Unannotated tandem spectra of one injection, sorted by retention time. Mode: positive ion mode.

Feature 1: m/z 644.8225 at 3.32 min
	214.1179:1000
	285.1558:510
	629.2939:436
	529.2271:426
	430.1493:413
	628.2885:354
	512.1987:349
	417.2564:341
	345.2252:333
	400.1849:315
	630.2976:310
	314.1768:292
	186.1264:287
	311.1652:287
	301.1199:274
	245.1114:249
	383.1494:249
	403.1814:244
	642.3430:244
	329.1793:241
	611.2661:241
	254.1582:233
	272.1613:233
	186.0884:228
	296.1988:226
	484.7231:226
	197.0879:223
	602.3199:223
	316.1150:218
	471.1861:215
	440.1841:205
	413.1286:203
	224.9596:197
	311.0995:197
	340.1639:197
	369.1780:197

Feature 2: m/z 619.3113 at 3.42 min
	619.3136:1000
	360.1233:274
	102.0548:269
	617.3563:235
	228.1288:211
	386.2039:207
	329.1767:197
	323.1169:192
	185.1300:188
	332.1564:179
	130.0497:167
	289.0849:155
	551.2490:151
	469.2037:149
	127.0365:144
	500.2480:144
	286.1805:141
	201.1230:137
	345.1372:137
	603.3536:137
	615.3215:137
	616.3144:135
	385.2081:128
	199.1508:127
	317.1418:127
	557.2391:125
	617.2822:125
	617.3184:125
	173.0561:123
	170.1436:121
	175.1164:120
	538.7426:120
	110.0780:118
	244.1229:118
	319.1451:118
	361.1279:118

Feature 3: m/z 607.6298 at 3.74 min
	237.1208:1000
	265.1176:891
	235.1199:513
	120.0795:510
	412.1870:417
	185.1631:403
	116.0707:381
	582.7635:364
	238.1337:344
	199.1826:331
	277.1170:328
	173.1279:325
	102.0529:297
	136.0719:297
	177.0525:297
	437.8893:297
	129.1009:274
	415.2051:272
	589.3187:269
	201.1177:258
	231.0995:258
	227.7801:252
	383.1910:252
	479.1855:246
	130.1109:235
	460.1621:235
	316.9683:230
	580.9148:230
	375.1438:227
	111.0793:221
	416.2082:216
	314.1238:204
	183.1130:202
	470.5628:199
	132.0819:196
	353.1787:196

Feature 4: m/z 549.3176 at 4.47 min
	478.2606:1000
	335.2375:311
	199.1458:214
	479.2624:180
	126.0226:169
	224.0540:169
	532.1874:164
	478.3143:157
	213.1586:155
	460.2505:154
	211.1395:151
	516.2019:138
	514.2787:132
	148.0024:130
	350.1924:128
	337.2548:126
	461.2534:125
	500.2389:122
	364.1532:120
	62.0090:119
	307.2369:117
	181.0876:116
	262.0704:114
	496.2711:114
	293.2366:103
	253.1717:101
	517.1979:101
	152.0624:100
	336.2796:100
	401.1601:100
	229.1771:98
	110.0800:97
	188.7780:95
	239.2246:95
	245.7871:95
	266.1468:95

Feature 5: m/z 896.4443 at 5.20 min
	217.1178:1000
	464.2760:276
	512.3497:270
	547.2836:260
	104.0519:236
	773.9031:233
	379.2979:224
	502.2888:215
	405.2076:188
	407.1988:188
	746.3272:188
	678.3464:182
	874.5154:179
	832.5074:173
	575.7755:170
	865.4587:170
	171.0860:167
	171.1068:167
	471.3933:167
	485.7215:167
	373.2217:164
	836.9642:164
	150.0615:158
	466.2872:158
	482.2899:158
	484.2724:158
	625.3020:158
	734.8965:158
	300.1393:155
	522.2897:155
	544.2816:155
	783.0776:155
	120.0790:151
	551.3466:151
	874.9034:151
	431.2011:148

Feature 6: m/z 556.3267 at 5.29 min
	475.3371:1000
	476.3371:631
	457.3266:497
	502.2915:448
	520.3094:413
	349.2836:328
	394.2867:251
	504.3201:235
	228.1584:213
	253.1959:210
	545.3472:197
	439.3036:191
	353.1790:188
	434.7755:188
	145.1007:183
	234.0420:180
	316.1516:175
	393.2729:175
	297.2778:172
	341.2303:172
	381.1551:172
	402.1927:172
	233.0460:169
	250.1165:169
	304.2137:169
	437.3158:169
	521.2800:169
	145.0610:167
	251.1078:167
	410.9948:167
	85.0300:164
	199.1790:164
	204.1330:164
	261.1412:164
	300.1397:161
	380.1971:161

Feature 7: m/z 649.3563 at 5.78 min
	473.3202:1000
	474.3212:213
	471.3181:210
	201.1259:97
	604.8534:89
	475.3467:88
	453.3266:74
	110.0696:71
	165.1019:71
	555.2371:71
	543.1439:69
	325.0923:68
	132.0911:67
	217.1955:66
	393.3080:66
	415.1031:66
	475.3201:66
	189.0322:65
	121.0919:63
	544.2656:63
	586.9914:62
	211.0638:61
	416.3144:61
	465.7695:61
	646.3387:61
	84.0794:60
	179.1429:60
	199.0133:60
	184.1096:58
	288.1834:58
	472.3737:57
	159.0914:56
	599.3124:56
	109.0979:55
	324.1504:55
	475.3294:55

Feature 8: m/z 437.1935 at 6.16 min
	437.1935:1000
	303.1203:111
	93.0524:43
	246.1083:40
	345.2183:38
	84.0466:37
	187.1592:37
	215.0242:37
	303.0287:36
	422.2290:36
	143.0994:35
	176.1173:35
	206.0658:34
	242.8975:34
	129.0993:31
	158.0950:31
	282.9363:31
	320.9336:31
	342.2919:31
	167.0077:30
	392.2757:30
	199.0665:30
	427.9669:30
	312.2435:29
	313.2067:28
	288.8552:27
	206.1171:26
	229.1561:26
	119.0834:26
	163.0242:26
	319.1982:25
	120.0790:25
	293.9247:25
	341.2409:24
	431.0755:24
	258.8043:24

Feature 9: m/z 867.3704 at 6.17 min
	453.1678:1000
	454.1715:261
	455.1618:113
	131.0035:56
	575.1175:47
	437.1932:47
	679.0093:47
	433.8511:44
	449.2556:44
	505.1133:40
	579.3920:40
	444.1887:38
	187.1510:37
	341.2886:37
	416.0431:37
	450.2336:37
	461.2030:37
	129.1021:36
	861.5956:34
	452.2816:34
	629.5294:34
	826.0732:34
	99.0740:33
	140.1048:33
	592.6976:33
	228.1492:33
	517.9941:32
	119.0487:31
	262.1924:31
	282.9062:31
	456.1771:31
	537.0687:31
	451.2381:30

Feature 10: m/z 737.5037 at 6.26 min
	737.5002:1000
	437.1892:260
	319.3759:156
	491.7863:154
	175.1189:132
	437.2739:130
	677.3943:128
	333.2030:125
	417.2077:121
	350.2746:119
	489.2724:111
	342.1817:105
	586.9769:105
	560.2744:104
	393.2607:102
	445.3836:102
	109.8529:100
	334.9797:100
	563.2002:100
	217.1105:98
	247.1136:98
	493.2995:98
	316.1124:96
	266.9194:95
	420.7191:95
	482.8432:95
	256.1665:93
	315.2083:93
	606.0517:93
	653.3367:93
	542.3196:91
	132.1002:89
	216.1889:89
	287.0809:89
	319.3023:88
	462.1770:86

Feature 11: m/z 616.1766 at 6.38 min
	616.1750:1000
	557.1651:443
	558.1636:358
	104.1039:233
	443.3459:163
	548.9316:161
	614.1712:159
	337.2903:157
	274.2174:153
	347.8827:144
	385.2327:144
	199.0189:142
	517.3158:138
	118.0876:136
	550.2690:131
	195.0789:127
	497.1613:127
	516.2957:127
	162.1143:125
	347.2453:125
	493.4496:121
	544.1682:121
	206.1999:119
	146.9801:117
	437.2683:117
	460.2303:114
	556.1959:114
	114.0339:108
	123.1127:108
	393.2607:108
	555.1601:108
	201.1221:106
	394.3534:106
	286.8923:104
	596.2989:104
	166.1585:102

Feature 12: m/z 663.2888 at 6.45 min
	337.2737:1000
	338.2736:379
	197.0774:203
	247.0602:190
	339.2755:186
	138.1026:175
	173.0234:171
	661.4321:158
	193.1678:151
	336.0938:149
	360.2066:141
	247.1729:132
	136.9975:130
	300.1600:130
	487.2693:130
	319.2698:123
	468.3168:123
	473.2788:123
	360.2632:121
	619.3217:121
	229.0463:119
	173.0914:117
	177.1688:117
	525.2126:115
	280.1679:113
	303.1914:113
	597.0126:113
	619.1694:113
	247.1041:110
	309.0133:110
	485.3518:108
	169.1777:106
	222.8864:106
	237.1478:106
	313.1118:106
	492.3991:106

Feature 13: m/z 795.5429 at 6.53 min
	795.5422:1000
	636.1412:179
	559.4003:172
	358.1991:165
	143.1163:162
	311.2718:162
	588.2353:162
	195.0875:157
	104.1071:155
	293.1385:150
	391.2415:150
	336.0944:145
	485.2887:145
	552.8141:145
	357.2216:142
	465.5427:142
	629.1913:142
	282.2718:140
	91.0519:135
	453.3102:135
	378.1341:133
	417.2813:133
	467.2814:130
	522.2678:130
	583.3663:130
	590.3267:130
	618.2595:130
	644.2591:128
	740.2316:128
	242.1487:125
	280.1753:125
	507.2563:123
	698.2008:123
	459.7151:120
	578.2021:120
	793.4093:120

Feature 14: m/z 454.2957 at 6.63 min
	313.2726:1000
	314.2778:151
	311.2553:144
	95.0843:116
	257.2439:100
	239.2336:93
	280.2623:77
	275.2687:73
	160.0331:67
	335.6898:66
	174.9271:62
	163.1462:59
	180.9541:58
	145.1184:55
	312.8237:53
	105.0989:51
	99.1156:50
	315.2726:50
	166.0664:49
	107.0808:47
	256.8734:47
	125.0948:46
	81.0683:43
	131.1037:43
	110.0572:42
	137.1280:42
	169.1210:42
	180.0994:41
	199.1677:41
	221.2284:41
	118.0834:40
	337.2759:39
	374.3013:39
	155.0258:38
	222.2223:38
	124.0077:37

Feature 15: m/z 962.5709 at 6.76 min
	454.2920:1000
	313.2734:361
	436.2796:257
	455.2932:235
	314.2765:162
	437.2818:115
	456.2999:73
	496.3401:69
	282.2768:61
	508.3372:56
	364.3040:41
	476.2758:38
	216.0631:38
	499.7751:38
	244.0945:36
	959.5012:35
	394.8231:33
	358.2135:33
	438.2820:33
	497.3428:33
	142.0266:32
	487.2208:32
	504.3048:30

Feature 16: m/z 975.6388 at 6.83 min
	496.3399:1000
	497.3438:284
	104.1054:137
	498.3445:101
	518.3182:84
	184.0749:68
	478.3243:55
	519.3162:48
	221.9731:45
	459.2522:44
	479.3329:43
	500.0983:40
	86.1074:35

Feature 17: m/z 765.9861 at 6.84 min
	518.3204:1000
	104.1051:445
	519.3228:286
	496.3472:163
	459.2450:153
	762.9760:128
	86.0963:125
	763.4695:124
	518.3965:107
	515.3055:106
	515.8197:103
	478.2666:87
	763.5585:74
	309.8348:72
	143.1160:68
	395.2694:65
	522.3738:62
	686.4050:62
	440.3632:61
	469.9095:60
	763.0643:59
	485.7957:58
	498.3606:57
	105.1099:55
	308.0956:55
	146.9799:54
	459.3092:54
	678.4340:54
	764.0015:54
	520.3298:53
	522.2916:53
	637.4240:53
	184.0690:52
	745.4473:52
	365.0668:51
	396.6974:51

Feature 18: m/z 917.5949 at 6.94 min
	480.3092:1000
	481.3070:587
	438.2956:476
	339.2906:299
	462.2981:198
	340.2944:173
	439.3011:168
	544.3367:153
	419.2523:125
	545.3396:119
	477.2726:101
	478.4702:100
	104.1026:96
	482.3127:94
	441.2233:83
	674.2574:83
	303.2053:80
	155.0071:79
	286.2933:79
	437.9641:79
	546.3544:79
	365.2570:77
	216.0661:76
	518.3146:76
	308.2986:75
	422.3148:75
	544.4927:75
	545.3884:72
	173.0966:71
	502.2923:71
	518.3652:71
	231.0951:69
	470.3193:69
	514.7463:69
	146.9801:68
	415.9094:68

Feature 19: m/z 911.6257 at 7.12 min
	911.6213:1000
	815.0669:132
	145.0968:129
	533.3272:121
	532.3369:114
	233.1730:110
	399.4425:110
	573.4935:109
	453.1660:104
	165.0867:102
	167.0284:102
	143.8448:100
	486.2741:98
	473.2996:95
	323.2814:93
	445.2309:93
	120.0813:92
	104.1027:88
	136.9883:88
	653.2914:88
	509.2637:87
	679.3051:87
	343.1681:85
	537.2581:85
	124.0365:81
	501.2299:81
	646.2582:81
	292.2227:80
	496.3257:78
	618.2722:78
	767.7731:78
	337.2065:75
	512.2737:75
	553.8939:73
	727.3668:71
	909.3693:71

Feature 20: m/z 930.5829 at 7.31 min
	341.3027:1000
	342.3051:539
	482.3244:292
	487.2082:222
	310.3136:208
	340.4118:183
	199.1481:161
	926.5156:161
	341.3697:154
	86.0983:148
	496.3199:142
	211.0379:136
	261.1732:132
	528.8730:132
	306.9902:130
	342.3694:125
	343.3126:121
	928.5013:113
	286.9228:109
	239.1481:107
	520.2092:103
	615.2995:103
	778.2463:103
	928.3499:103
	524.3842:101
	337.2722:99
	233.2853:97
	333.2394:97
	221.1774:95
	321.2545:95
	153.1259:93
	355.0493:93
	407.3556:93
	433.9881:93
	483.3273:93
	518.3113:91

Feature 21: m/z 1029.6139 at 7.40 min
	504.3053:1000
	548.2938:944
	482.3230:331
	341.3041:221
	526.3029:194
	464.3237:185
	546.3582:164
	549.2985:159
	505.3079:135
	547.3465:129
	203.1741:123
	207.9995:120
	353.4182:116
	443.2512:116
	465.3366:116
	547.7590:116
	344.2000:114
	488.3850:114
	506.3112:112
	921.5791:108
	199.1818:107
	544.3335:107
	462.2877:105
	466.3148:105
	530.3553:105
	161.0557:101
	448.8812:99
	959.5457:99
	464.4023:97
	483.3139:97
	528.2836:97
	330.2598:95
	532.3578:93
	550.3193:93
	106.0487:92
	596.3464:92

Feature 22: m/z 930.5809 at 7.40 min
	482.3214:1000
	341.3043:502
	483.3245:400
	464.3073:265
	421.2667:225
	216.0605:215
	342.3127:171
	539.0752:141
	337.2760:137
	580.2303:124
	86.0946:120
	215.1265:120
	332.1228:120
	245.2269:116
	315.1273:116
	174.0186:114
	129.0610:110
	253.1405:106
	465.3281:106
	701.8295:106
	330.1695:104
	155.0061:102
	857.9827:100
	504.2821:98
	750.5482:98
	482.4157:96
	411.2931:94
	466.3215:94
	609.3256:94
	369.1810:92
	526.2919:92
	589.4893:92
	590.5370:92
	604.3748:92
	376.0148:90
	97.0407:88

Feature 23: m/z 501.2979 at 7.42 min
	461.2625:1000
	443.2516:185
	341.3058:127
	462.2650:75
	120.9676:60
	164.0036:59
	237.7297:41
	364.9683:40
	195.0008:37
	478.2473:35
	496.2452:35
	462.3306:32
	177.1582:32
	429.3743:31
	415.4756:30
	486.3919:30

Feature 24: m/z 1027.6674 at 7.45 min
	546.3523:1000
	547.3543:271
	524.3657:143
	104.1055:101
	487.2798:72
	546.4672:54
	548.2987:46
	526.3517:44
	504.3083:41
	549.3643:33
	525.3751:32
	377.2485:32
	562.3165:31

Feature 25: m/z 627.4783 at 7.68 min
	325.2347:1000
	326.2384:246
	327.2437:121
	104.1189:71
	468.1494:65
	408.1624:63
	452.3665:58
	567.4399:56
	371.2386:52
	195.2373:50
	217.1546:50
	330.0357:50
	374.7167:50
	301.0701:49
	557.3518:48
	334.1836:48
	277.2080:46
	401.1526:45
	328.2397:44
	532.3942:44
	513.1423:43
	419.1795:42
	516.9544:42
	111.0793:42
	568.6102:42
	341.2007:41
	359.2906:41
	510.2690:41
	161.0077:40
	323.2579:40
	376.2498:40
	344.2220:39
	247.3012:38
	321.2331:38
	323.2206:37
	324.2571:37

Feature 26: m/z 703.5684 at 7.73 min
	184.0713:1000
	376.6664:107
	287.1350:106
	641.4714:100
	448.1190:95
	185.0752:94
	315.2860:94
	380.2706:92
	104.1047:91
	325.2645:87
	357.2288:87
	57.9302:86
	127.1105:86
	341.1604:86
	682.3809:83
	166.9796:81
	282.1413:81
	133.0868:80
	381.2480:80
	183.1857:78
	355.2291:78
	375.2509:78
	530.6848:78
	703.5705:78
	223.1240:77
	297.0961:77
	512.3367:77
	543.3109:77
	299.2517:75
	496.2977:75
	330.9644:74
	281.1405:72
	505.1941:72
	344.2257:71
	367.1974:71
	262.8399:69

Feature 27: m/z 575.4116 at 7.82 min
	575.4131:1000
	184.0730:610
	559.4050:187
	550.6522:180
	104.1111:175
	350.7067:170
	558.3909:168
	273.0767:161
	185.1471:144
	133.0846:140
	185.0713:140
	164.1533:137
	302.0438:132
	278.1357:130
	305.2097:130
	462.7076:130
	91.0576:125
	177.9823:125
	107.0830:123
	137.0559:123
	242.2786:123
	311.2227:123
	265.1754:121
	340.1737:121
	86.0965:118
	182.0764:116
	249.1775:116
	388.2472:116
	207.2091:113
	321.2404:113
	459.2847:113
	218.1695:109
	351.2467:109
	474.2512:109
	523.9841:109
	573.3500:109

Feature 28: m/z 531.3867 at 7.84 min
	531.3847:1000
	341.2971:214
	143.1211:154
	185.1282:152
	415.3063:152
	231.1167:150
	369.3570:143
	499.1276:140
	260.2523:133
	391.7687:131
	267.2642:121
	386.1703:121
	138.0468:119
	176.9998:114
	329.0653:109
	383.3200:109
	311.7537:107
	476.4226:107
	295.0954:104
	423.3427:104
	287.1083:102
	385.1787:102
	353.1419:100
	528.2861:100
	140.9041:95
	143.1045:95
	177.1268:93
	223.0827:93
	529.3491:93
	462.2717:90
	99.0564:88
	358.4400:88
	430.5128:88
	206.0890:86
	241.1414:86
	200.8800:83

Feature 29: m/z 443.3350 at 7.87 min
	443.3351:1000
	169.0284:287
	263.2631:147
	129.0907:138
	113.0028:126
	136.0782:126
	155.1476:122
	104.0401:118
	98.9834:114
	116.9954:112
	315.2905:112
	343.2354:110
	177.1562:107
	182.0820:107
	210.1760:107
	348.2141:107
	379.2491:105
	405.1932:103
	132.1052:101
	109.0588:97
	123.0668:95
	426.3210:93
	314.2835:89
	399.2372:87
	223.0504:85
	427.0150:85
	165.0565:81
	172.9900:81
	385.2029:81
	323.1823:78
	257.2471:72
	327.1684:60
	230.0848:56
	441.2166:56
	408.6819:50

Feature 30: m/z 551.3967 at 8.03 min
	374.2565:1000
	206.1251:378
	197.1198:361
	374.7630:181
	337.2091:155
	243.1411:146
	215.1324:139
	376.2593:134
	112.0011:131
	373.7634:124
	140.9605:120
	403.2421:113
	182.0496:112
	199.0725:106
	348.0798:106
	375.2617:106
	130.9995:105
	326.2982:105
	391.3006:101
	337.2872:98
	338.1968:96
	536.3052:94
	497.3705:91
	148.1757:89
	245.1430:89
	227.1628:84
	263.2335:84
	423.4070:84
	374.9673:80
	131.0811:78
	137.0559:78
	264.2375:78
	551.3885:78
	377.2032:77
	149.0092:75
	244.1449:75

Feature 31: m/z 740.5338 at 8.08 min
	386.2562:1000
	374.7592:456
	386.7575:456
	374.2602:394
	384.2477:321
	383.2455:278
	387.2651:278
	385.2462:232
	411.2017:207
	563.3957:201
	740.5272:191
	376.1693:183
	377.2618:174
	383.7481:166
	374.3825:154
	385.7512:154
	194.1253:151
	359.2610:149
	245.2234:145
	338.2664:141
	564.4068:141
	166.1306:139
	184.1450:137
	252.1296:135
	398.7520:133
	552.9078:133
	715.0946:131
	315.2935:129
	384.7527:127
	373.7136:125
	412.2003:124
	209.1222:122
	231.0123:120
	313.1159:120
	389.1880:120
	406.7625:120

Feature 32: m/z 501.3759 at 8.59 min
	501.3745:1000
	499.3447:164
	459.3353:124
	460.2859:122
	349.2125:119
	184.0692:109
	294.2112:105
	498.4255:105
	279.1209:101
	308.3394:101
	135.1171:98
	175.1453:98
	364.3308:98
	278.0890:94
	283.0268:94
	343.2011:94
	80.9770:92
	188.9721:90
	435.5008:90
	349.3377:88
	354.2929:88
	196.0964:84
	321.2231:84
	141.0736:82
	320.2718:82
	191.1233:80
	311.1838:80
	357.2362:80
	401.7301:80
	462.2839:78
	149.0552:76
	211.0581:76
	413.9983:75
	248.0864:71
	334.0890:67
	457.2783:67

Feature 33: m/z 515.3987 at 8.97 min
	513.3721:1000
	91.0556:563
	469.3503:563
	308.1546:503
	375.7025:489
	175.1480:474
	190.9860:467
	201.0518:422
	133.0318:415
	413.2909:415
	513.2911:415
	287.1586:407
	513.4172:392
	202.9050:385
	283.2610:385
	467.2510:378
	419.2121:370
	327.2825:363
	359.2079:363
	393.1940:356
	256.2748:333
	398.9977:333
	325.1319:326
	284.8021:318
	235.9220:304
	342.1966:304
	363.2087:304
	375.2942:304
	441.3030:304
	230.0871:281
	184.0639:274
	497.3346:274
	406.7621:267
	412.2611:259
	397.2723:252
	462.2799:252

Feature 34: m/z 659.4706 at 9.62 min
	659.4642:1000
	495.2657:761
	551.3287:415
	656.9350:200
	439.2039:195
	495.3554:180
	607.3906:169
	438.3976:158
	431.3423:154
	251.1237:149
	545.5239:147
	379.7827:145
	176.0622:140
	384.1495:138
	227.1298:132
	528.2794:132
	109.0980:129
	657.1592:125
	261.1478:123
	591.4798:123
	489.3039:121
	125.0860:118
	616.4075:118
	656.4469:118
	309.1607:116
	343.7837:116
	420.3407:114
	383.1392:112
	330.7768:107
	371.1662:107
	373.2602:107
	184.8875:105
	503.4982:105
	400.3333:103
	243.2171:99
	529.1296:99

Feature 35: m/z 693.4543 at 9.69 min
	693.4558:1000
	691.5120:143
	691.4554:142
	211.0908:134
	505.3487:124
	506.3613:106
	437.2035:105
	607.3892:102
	272.0560:90
	122.9828:84
	109.1001:83
	353.1754:83
	568.2504:81
	327.2827:79
	282.1148:78
	227.1268:76
	532.2800:75
	331.0985:72
	424.2171:72
	135.0780:71
	236.1023:71
	337.1265:68
	367.2701:68
	495.2661:68
	142.0742:67
	551.3347:67
	684.5589:67
	690.2606:66
	86.0946:65
	634.5479:65
	239.2296:63
	329.2491:63
	483.3550:63
	690.7464:63
	184.0748:61
	295.1943:61

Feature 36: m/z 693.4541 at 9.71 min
	693.4535:1000
	691.4608:248
	551.3300:221
	437.2205:164
	505.3579:128
	367.3172:121
	438.2136:120
	227.1237:109
	690.4470:105
	129.0543:95
	437.0872:94
	495.2444:94
	146.1019:89
	494.5678:87
	663.4438:85
	279.2241:84
	672.3857:84
	381.1512:83
	474.2813:83
	496.2625:83
	179.0686:81
	479.8170:81
	601.6364:80
	325.2610:78
	211.0897:76
	276.1401:74
	371.2218:74
	397.2249:74
	611.1818:73
	437.2867:72
	516.3130:72
	293.2064:70
	402.7071:70
	492.2805:70
	163.9063:69
	274.9127:69

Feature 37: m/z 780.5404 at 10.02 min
	184.0732:1000
	607.4009:190
	663.4629:178
	313.1891:143
	489.3117:135
	185.0785:129
	118.0937:127
	377.2410:127
	452.1843:127
	451.2337:125
	90.9626:123
	637.5598:123
	302.2160:121
	443.1691:121
	616.9443:121
	187.1374:115
	249.1394:115
	615.0842:115
	664.4531:115
	780.5319:115
	117.0680:112
	116.0701:110
	421.2328:110
	778.6171:110
	186.1245:108
	546.6237:108
	678.9883:108
	146.9814:106
	665.4561:106
	551.3370:102
	721.6783:102
	214.1331:100
	342.0933:100
	738.1062:100
	169.1130:98
	176.0645:98

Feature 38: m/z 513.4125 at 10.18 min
	513.4111:1000
	363.7854:175
	256.2661:154
	385.0815:129
	336.8032:124
	509.9736:122
	340.0164:112
	277.0695:107
	511.4027:103
	97.0996:102
	273.1591:100
	309.8093:93
	153.0352:92
	226.9473:90
	293.2443:90
	298.2181:88
	184.8877:86
	354.8214:86
	284.2661:85
	372.1727:85
	470.3187:83
	318.7942:81
	123.1174:80
	510.2340:78
	145.0181:76
	175.1430:75
	326.8085:75
	337.7987:75
	308.8045:73
	173.1310:71
	214.0930:71
	377.3077:70
	469.7904:70
	402.3727:68
	274.2839:63
	507.8167:61

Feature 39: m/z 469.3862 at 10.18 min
	469.3850:1000
	59.9047:88
	95.0847:85
	396.7502:85
	295.9089:83
	254.1286:79
	467.2346:72
	198.0978:71
	369.9955:68
	425.8979:66
	149.1356:63
	184.9093:62
	343.2166:62
	328.1143:59
	425.3155:57
	243.0654:54
	408.3479:52
	461.1231:49
	175.1193:43
	311.8967:42
	324.1153:40
	267.9863:37
	374.3712:35

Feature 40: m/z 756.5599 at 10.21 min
	756.5579:1000
	184.0738:538
	533.3344:143
	159.0687:139
	258.1555:132
	284.8151:125
	356.8227:116
	189.0786:114
	160.0505:110
	713.8973:107
	146.9101:97
	265.2816:97
	195.1007:96
	228.1250:96
	471.2421:96
	637.0176:96
	143.0043:94
	157.1191:94
	186.1136:94
	720.9788:94
	753.4337:94
	754.1020:94
	471.1472:90
	355.2961:87
	316.8583:85
	616.5591:85
	502.3247:83
	266.8737:79
	304.9938:78
	483.3541:78
	544.9332:78
	247.1415:76
	319.2122:76
	342.7701:76
	362.2920:76
	617.6060:76

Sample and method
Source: Mus musculus
Mass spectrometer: maXis
This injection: method: extraction ethanol-water (9:1); C18 positive ESI; genotype: germ free; extract: ethanol-water (9:1); health: healthy; sex: female
Data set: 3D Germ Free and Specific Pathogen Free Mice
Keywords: mouse
